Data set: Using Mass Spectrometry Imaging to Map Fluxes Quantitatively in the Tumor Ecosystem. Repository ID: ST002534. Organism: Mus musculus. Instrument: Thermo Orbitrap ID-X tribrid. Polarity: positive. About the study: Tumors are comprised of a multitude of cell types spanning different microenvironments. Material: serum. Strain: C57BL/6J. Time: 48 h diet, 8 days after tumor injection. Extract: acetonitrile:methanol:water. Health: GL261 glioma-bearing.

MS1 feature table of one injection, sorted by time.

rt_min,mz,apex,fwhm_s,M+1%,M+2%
0.62,152.071,1.5e5,10,-,-
0.62,371.316,1.4e5,16,23,-
0.62,192.102,1.4e5,9,-,-
0.62,103.956,1.2e5,9,-,-
0.62,114.091,1.2e5,9,-,-
0.62,111.080,9.5e4,14,-,-
0.62,237.911,7.4e4,9,-,-
0.62,158.154,6.6e4,11,-,-
0.62,282.279,5.4e4,9,-,-
0.62,195.123,5.3e4,8,-,-
0.62,148.112,4.9e4,8,-,-
0.62,304.300,4.9e4,13,-,-
0.62,105.954,4.7e4,9,-,-
0.62,97.076,4.5e4,6,-,-
0.62,226.180,3.7e4,9,-,-
0.66,239.139,1.6e5,8,-,-
0.66,145.986,1.5e5,8,-,-
0.66,124.087,1.3e5,20,-,-
0.66,97.065,1.3e5,8,-,-
0.66,150.112,1.0e5,8,-,-
0.66,172.133,9.8e4,8,-,-
0.66,90.091,9.8e4,22,-,-
0.66,109.101,8.7e4,10,-,-
0.66,194.085,8.7e4,10,-,-
0.66,124.076,8.4e4,14,-,-
0.66,95.086,8.4e4,10,-,-
0.66,169.086,7.7e4,10,-,-
0.66,111.092,6.9e4,14,-,-
0.66,147.984,6.3e4,8,-,-
0.66,183.102,6.3e4,14,-,-
0.66,139.095,6.2e4,8,-,-
0.66,104.071,6.1e4,18,-,-
0.66,137.096,5.8e4,20,-,-
0.66,128.071,5.8e4,8,-,-
0.66,228.196,5.8e4,24,-,-
0.66,111.055,5.7e4,6,-,-
0.66,584.263,5.7e4,8,-,-
0.66,101.060,5.4e4,8,-,-
0.66,192.138,5.3e4,8,-,-
0.66,139.075,5.3e4,8,-,-
0.66,113.060,5.1e4,18,-,-
0.66,180.102,5.1e4,22,-,-
0.66,214.180,5.1e4,8,-,-
0.66,115.075,4.9e4,13,-,-
0.66,121.101,4.8e4,20,-,-
0.66,167.107,4.6e4,18,-,-
0.66,118.086,4.5e4,10,-,-
0.66,153.091,4.4e4,6,-,-
0.66,99.044,4.4e4,16,-,-
0.66,81.070,4.3e4,13,-,-
0.66,155.107,4.1e4,6,-,-
0.66,174.128,3.9e4,8,-,-
0.66,111.044,3.9e4,12,-,-
0.66,201.102,3.9e4,6,-,-
0.66,290.160,3.8e4,8,-,-
0.66,165.091,3.7e4,10,-,-
0.66,211.133,3.6e4,6,-,-
0.66,334.186,3.5e4,8,-,-
0.66,190.107,3.4e4,6,-,-
0.66,259.165,3.4e4,10,-,-
0.66,139.123,3.3e4,9,-,-
0.66,141.091,3.3e4,6,-,-
0.66,408.223,3.2e4,10,-,-
0.66,114.066,3.1e4,11,-,-
0.66,537.535,3.1e4,8,-,-
0.66,125.096,3.1e4,6,-,-
0.66,227.128,2.7e4,6,-,-
0.66,166.086,2.7e4,9,-,-
0.66,482.363,2.6e4,9,-,-
0.69,279.232,1.6e5,8,-,-
0.69,223.169,1.2e5,8,-,-
0.69,221.154,9.8e4,12,-,-
0.69,299.258,7.5e4,6,-,-
0.69,297.242,6.0e4,10,-,-
0.69,281.247,5.3e4,8,-,-
0.69,295.227,3.9e4,8,-,-
0.69,251.201,3.9e4,8,-,-
0.69,352.197,3.7e4,8,-,-
0.69,336.202,3.4e4,8,-,-
0.69,426.233,3.4e4,8,-,-
0.69,454.265,3.2e4,8,-,-
0.72,301.216,1.0e5,8,-,-
0.72,319.227,9.4e4,8,-,-
0.75,237.148,1.5e5,10,-,-
0.75,253.143,1.0e5,10,-,-
0.75,628.194,9.0e4,8,-,-
0.75,722.510,8.8e4,6,-,-
0.75,850.251,8.2e4,8,-,-
0.75,708.512,6.0e4,10,-,-
0.75,854.569,4.7e4,12,-,-
0.75,106.053,4.7e4,10,-,-
0.75,317.211,4.3e4,8,-,-
0.75,684.203,3.9e4,10,-,-
0.79,84.732,1.6e5,14,-,-
0.79,336.290,1.5e5,12,-,-
0.79,84.398,1.4e5,10,-,-
0.79,84.509,1.4e5,10,-,-
0.79,441.208,1.4e5,12,-,-
0.79,87.512,1.4e5,8,-,-
0.79,783.662,1.3e5,10,-,-
0.79,87.623,1.3e5,12,-,-
0.79,84.844,1.3e5,12,-,-
0.79,87.624,1.2e5,8,-,-
0.79,84.955,1.1e5,10,-,-
0.79,831.674,1.1e5,12,-,-
0.79,85.066,1.0e5,10,-,-
0.79,87.287,9.6e4,10,-,-
0.79,255.159,9.2e4,10,-,-
0.79,87.176,9.1e4,10,-,-
0.79,858.582,8.9e4,12,-,-
0.79,788.676,8.7e4,15,-,-
0.79,742.575,8.2e4,10,-,-
0.79,86.952,8.0e4,10,-,-
0.79,621.304,8.0e4,10,-,-
0.79,85.178,7.9e4,8,-,-
0.79,184.070,7.7e4,19,-,-
0.79,720.590,7.6e4,14,-,-
0.79,87.510,7.5e4,10,-,-
0.79,85.289,6.6e4,10,-,-
0.79,87.286,6.3e4,10,-,-
0.79,86.953,6.1e4,8,-,-
0.79,89.953,5.8e4,10,-,-
0.79,855.571,5.6e4,10,-,-
0.79,89.954,5.5e4,10,-,-
0.79,744.554,5.2e4,17,-,-
0.79,88.180,5.1e4,8,-,-
0.79,90.066,5.1e4,8,-,-
0.79,743.599,4.8e4,10,-,-
0.79,284.295,4.8e4,14,-,-
0.79,87.063,4.7e4,10,-,-
0.82,84.731,1.7e5,12,-,-
0.82,84.397,1.7e5,12,-,-
0.82,782.659,1.6e5,12,-,-
0.82,744.590,1.5e5,14,-,-
0.82,84.508,1.4e5,10,-,-
0.82,746.607,1.3e5,12,-,-
0.82,84.843,1.3e5,12,-,-
0.82,737.579,1.3e5,12,59,48
0.82,804.553,1.2e5,12,76,-
0.82,732.553,1.1e5,8,-,-
0.82,84.954,1.1e5,12,-,-
0.82,747.611,1.1e5,14,61,85
0.82,784.666,1.1e5,10,-,-
0.82,85.066,1.1e5,15,-,-
0.82,812.672,8.8e4,14,-,-
0.82,87.957,8.5e4,10,-,-
0.82,85.177,8.3e4,10,-,-
0.82,603.293,7.4e4,10,-,-
0.82,857.580,6.9e4,14,-,-
0.82,747.565,6.6e4,8,-,-
0.82,740.589,6.6e4,10,-,-
0.82,85.289,6.5e4,10,-,-
0.82,88.069,6.1e4,8,-,-
0.82,689.559,6.1e4,16,-,-
0.82,796.584,5.9e4,10,65,-
0.82,103.802,5.9e4,8,-,-
0.82,85.623,5.3e4,8,-,-
0.82,771.572,5.2e4,12,-,-
0.82,742.596,5.1e4,10,-,-
0.82,823.594,4.8e4,12,-,-
0.82,90.065,4.6e4,8,-,-
0.82,89.619,4.2e4,8,-,-
0.85,87.846,1.2e5,12,-,-
0.85,107.085,1.2e5,10,-,-
0.85,98.984,1.1e5,23,-,-
0.85,536.212,1.1e5,10,-,-
0.85,707.588,9.8e4,12,64,92
0.85,195.138,8.9e4,8,-,-
0.85,731.606,8.4e4,12,-,-
0.85,789.680,8.3e4,12,-,-
0.85,711.602,7.6e4,16,-,-
0.85,717.622,7.4e4,12,-,-
0.85,105.070,7.2e4,22,-,-
0.85,856.576,6.9e4,14,-,-
0.85,256.263,6.5e4,8,-,-
0.85,103.803,5.6e4,8,-,-
0.85,576.410,3.5e4,16,-,-
0.85,420.332,3.4e4,16,-,-
0.85,199.180,3.3e4,18,-,-
0.88,528.299,1.7e5,16,-,-
0.88,244.227,1.3e5,10,-,-
0.88,101.060,8.0e4,10,-,-
0.88,715.615,7.7e4,14,-,-
0.88,309.227,7.3e4,10,-,-
0.88,714.612,5.2e4,14,-,-
0.88,444.332,4.5e4,19,-,-
0.91,251.185,1.3e5,10,-,-
0.91,480.309,1.2e5,10,-,-
0.91,719.628,5.1e4,12,-,-
0.91,316.321,4.9e4,18,-,-
0.91,488.359,4.3e4,33,-,-
0.95,304.285,1.7e5,10,-,-
0.95,504.300,1.6e5,14,-,-
0.95,515.372,1.4e5,12,-,-
0.95,428.374,1.3e5,14,-,-
0.95,551.381,1.1e5,12,-,-
0.95,550.387,9.2e4,14,-,-
0.95,553.397,9.1e4,12,-,-
0.95,422.327,8.5e4,12,-,-
0.95,484.331,8.4e4,14,-,-
0.95,332.316,7.7e4,12,-,-
0.95,476.277,7.4e4,8,-,-
0.95,566.322,6.3e4,20,-,-
0.95,502.329,5.1e4,12,-,-
0.95,124.085,4.7e4,16,-,-
0.98,457.303,1.0e5,8,-,-
0.98,104.107,9.3e4,14,-,-
0.98,511.350,9.1e4,10,-,-
0.98,552.403,9.0e4,10,-,-
0.98,414.389,8.7e4,8,-,-
0.98,454.293,8.1e4,8,-,-
0.98,130.084,7.8e4,12,-,-
0.98,130.838,5.7e4,8,-,-
0.98,130.837,5.5e4,8,-,-
1.01,372.311,1.7e5,10,-,-
1.01,485.371,1.3e5,10,-,-
1.01,412.382,8.9e4,10,-,-
1.01,413.386,7.1e4,8,-,-
1.01,713.608,4.7e4,16,-,-
1.01,531.367,4.2e4,10,-,-
1.01,567.326,4.1e4,20,-,-
1.04,480.346,1.7e5,14,44,-
1.04,162.058,1.0e5,10,-,-
1.04,473.326,9.4e4,12,-,-
1.04,787.586,8.6e4,10,-,-
1.08,163.123,1.5e5,10,-,-
1.08,288.290,1.3e5,30,-,-
1.08,185.128,1.0e5,6,-,-
1.08,552.375,8.5e4,16,-,-
1.08,167.107,8.4e4,8,-,-
1.08,158.096,5.4e4,87,-,-
1.08,83.049,4.7e4,14,-,-
1.08,200.164,4.1e4,12,-,-
1.08,533.373,3.8e4,12,-,-
1.11,123.964,1.3e5,14,-,-
1.11,111.044,1.2e5,10,-,-
1.11,95.060,1.1e5,20,-,-
1.11,118.123,1.1e5,8,-,-
1.11,232.154,9.6e4,8,-,-
1.11,250.941,7.5e4,8,-,-
1.11,252.940,5.4e4,8,-,-
1.11,105.954,4.7e4,10,-,-
1.14,103.956,1.1e5,10,-,-
1.14,158.154,9.9e4,35,-,-
1.14,139.050,5.9e4,12,-,-
1.14,368.425,5.8e4,36,-,-
1.14,92.016,5.1e4,6,-,-
1.14,210.134,3.3e4,8,-,-
1.14,131.118,3.1e4,101,-,-
1.14,125.107,3.1e4,29,-,-
1.18,127.073,6.9e4,19,-,-
1.18,279.102,3.1e4,19,-,-
1.18,372.319,3.0e4,33,-,-
1.25,360.362,3.5e4,23,-,-
1.25,149.023,2.0e4,25,-,-
1.28,371.316,1.2e5,37,-,-
1.28,348.202,3.4e4,43,-,-
1.28,333.334,3.1e4,31,-,-
1.28,113.071,2.8e4,31,-,-
1.28,93.045,2.2e4,19,-,-
1.32,113.060,1.3e5,27,-,-
1.32,258.279,6.1e4,31,-,-
1.32,250.119,4.3e4,31,-,-
1.32,282.279,3.8e4,27,-,-
1.32,269.247,2.9e4,31,-,-
1.32,108.044,2.9e4,17,-,-
1.32,256.263,1.9e4,12,-,-
1.32,82.048,1.6e4,18,-,-
1.35,338.342,3.3e4,23,-,-
1.35,186.149,2.8e4,25,-,-
1.35,177.066,1.9e4,10,-,-
1.35,126.055,1.3e4,10,-,-
1.38,410.238,2.3e4,61,-,-
1.38,335.130,1.8e4,17,-,-
1.38,147.117,1.7e4,12,-,-
1.42,182.085,4.2e4,12,-,-
1.42,193.122,2.4e4,23,-,-
1.42,387.180,1.9e4,28,-,-
1.45,97.065,1.2e5,29,-,-
1.45,172.133,1.2e5,33,-,-
1.45,192.102,1.1e5,42,-,-
1.45,109.101,8.7e4,31,-,-
1.45,192.138,8.1e4,134,-,-
1.45,169.086,7.5e4,33,-,-
1.45,228.196,7.0e4,31,-,-
1.45,121.101,6.4e4,27,-,-
1.45,137.096,6.3e4,39,-,-
1.45,214.180,6.3e4,29,-,-
1.45,105.070,5.2e4,37,-,-
1.45,99.044,5.0e4,99,-,-
1.45,139.075,4.7e4,126,-,-
1.45,227.201,3.5e4,29,-,-
1.45,165.091,3.4e4,31,-,-
1.45,125.096,3.4e4,29,-,-
1.45,226.180,3.2e4,31,-,-
1.45,179.107,3.0e4,27,-,-
1.45,255.159,2.8e4,25,-,-
1.45,181.122,2.8e4,31,-,-
1.45,139.112,2.6e4,112,-,-
1.45,392.228,2.6e4,31,-,-
1.45,177.127,2.3e4,22,-,-
1.45,531.407,2.2e4,24,-,-
1.45,398.238,2.2e4,24,-,-
1.45,426.233,2.1e4,27,-,-
1.45,362.217,1.9e4,24,-,-
1.45,219.138,1.9e4,10,-,-
1.45,280.263,1.9e4,24,-,-
1.45,364.197,1.9e4,18,-,-
1.45,223.133,1.9e4,19,-,-
1.45,171.138,1.6e4,12,-,-
1.45,253.143,1.5e4,16,-,-
1.45,260.164,1.5e4,16,-,-
1.49,109.065,5.0e4,31,-,-
1.49,155.107,4.8e4,29,-,-
1.49,352.197,3.9e4,42,-,-
1.49,304.175,3.7e4,31,-,-
1.49,663.454,3.4e4,94,-,-
1.49,125.060,3.3e4,120,-,-
1.49,378.212,2.5e4,29,-,-
1.49,454.265,2.5e4,67,-,-
1.49,396.223,2.1e4,29,-,-
1.49,185.117,2.1e4,22,-,-
1.49,436.254,2.1e4,18,-,-
1.49,237.185,2.0e4,24,-,-
1.49,127.075,2.0e4,20,-,-
1.49,149.132,1.9e4,14,-,-
1.49,364.233,1.9e4,22,-,-
1.49,274.165,1.7e4,20,-,-
1.49,322.186,1.7e4,22,-,-
1.49,229.143,1.5e4,12,-,-
1.49,157.086,1.2e4,12,-,-
1.52,198.149,1.1e5,91,-,-
1.52,537.535,4.6e4,71,-,-
1.52,290.160,4.2e4,29,-,-
1.52,336.202,4.1e4,61,-,-
1.52,141.091,3.8e4,33,-,-
1.52,107.072,3.8e4,8,-,-
1.52,380.228,3.1e4,63,-,-
1.52,274.274,2.8e4,37,-,-
1.52,377.229,2.0e4,16,-,-
1.52,276.159,1.9e4,44,-,-
1.52,296.258,1.7e4,22,-,-
1.52,239.128,1.6e4,14,-,-
1.56,222.149,1.3e5,101,-,-
1.56,123.093,1.1e5,10,-,-
1.56,183.102,7.8e4,31,-,-
1.56,122.090,6.4e4,20,-,-
1.56,196.133,5.8e4,40,-,-
1.56,115.075,5.4e4,31,-,-
1.56,195.138,4.4e4,39,-,-
1.56,166.097,3.8e4,147,-,-
1.56,227.128,3.6e4,27,-,-
1.56,181.142,3.5e4,24,-,-
1.56,408.223,3.3e4,46,-,-
1.56,234.149,3.3e4,46,-,-
1.56,173.117,3.2e4,29,-,-
1.56,334.186,3.0e4,71,-,-
1.56,251.185,2.9e4,33,-,-
1.56,99.080,2.6e4,20,-,-
1.56,209.154,2.1e4,24,-,-
1.56,215.128,1.8e4,12,-,-
1.56,127.123,1.7e4,10,-,-
1.56,438.270,1.6e4,10,-,-
1.59,152.107,1.6e5,133,-,-
1.59,598.317,3.5e4,18,-,-
1.59,278.175,2.3e4,38,-,-
1.59,414.233,2.3e4,22,-,-
1.59,212.164,2.2e4,24,-,-
1.59,184.133,2.1e4,48,-,-
1.59,466.264,2.0e4,18,-,-
1.62,290.269,3.1e4,28,-,-
1.62,601.327,2.4e4,35,-,-
1.62,208.133,1.8e4,24,-,-
1.66,134.096,1.1e5,26,-,-
1.66,505.303,9.2e4,18,29,-
1.66,120.081,8.5e4,14,-,-
1.66,122.105,6.3e4,10,-,-
1.66,164.107,5.1e4,30,-,-
1.66,122.102,4.9e4,16,-,-
1.66,226.144,2.9e4,44,-,-
1.66,400.306,2.7e4,80,-,-
1.66,565.567,2.4e4,67,-,-
1.66,156.138,2.1e4,22,-,-
1.66,176.107,2.1e4,18,-,-
1.69,106.065,1.0e5,8,-,-
1.69,148.112,9.5e4,22,-,-
1.69,531.385,8.9e4,16,-,-
1.69,530.382,8.7e4,16,-,-
1.69,215.175,5.4e4,86,-,-
1.69,504.299,5.2e4,12,-,-
1.69,536.402,5.0e4,16,-,-
1.69,154.123,4.6e4,30,-,-
1.69,302.196,4.1e4,57,-,-
1.69,520.360,3.4e4,14,-,-
1.69,206.154,3.3e4,46,-,-
1.69,527.352,2.8e4,10,-,-
1.69,176.165,2.3e4,12,-,-
1.69,620.437,2.1e4,30,-,-
1.72,502.293,1.6e5,14,46,-
1.72,481.303,1.5e5,12,21,-
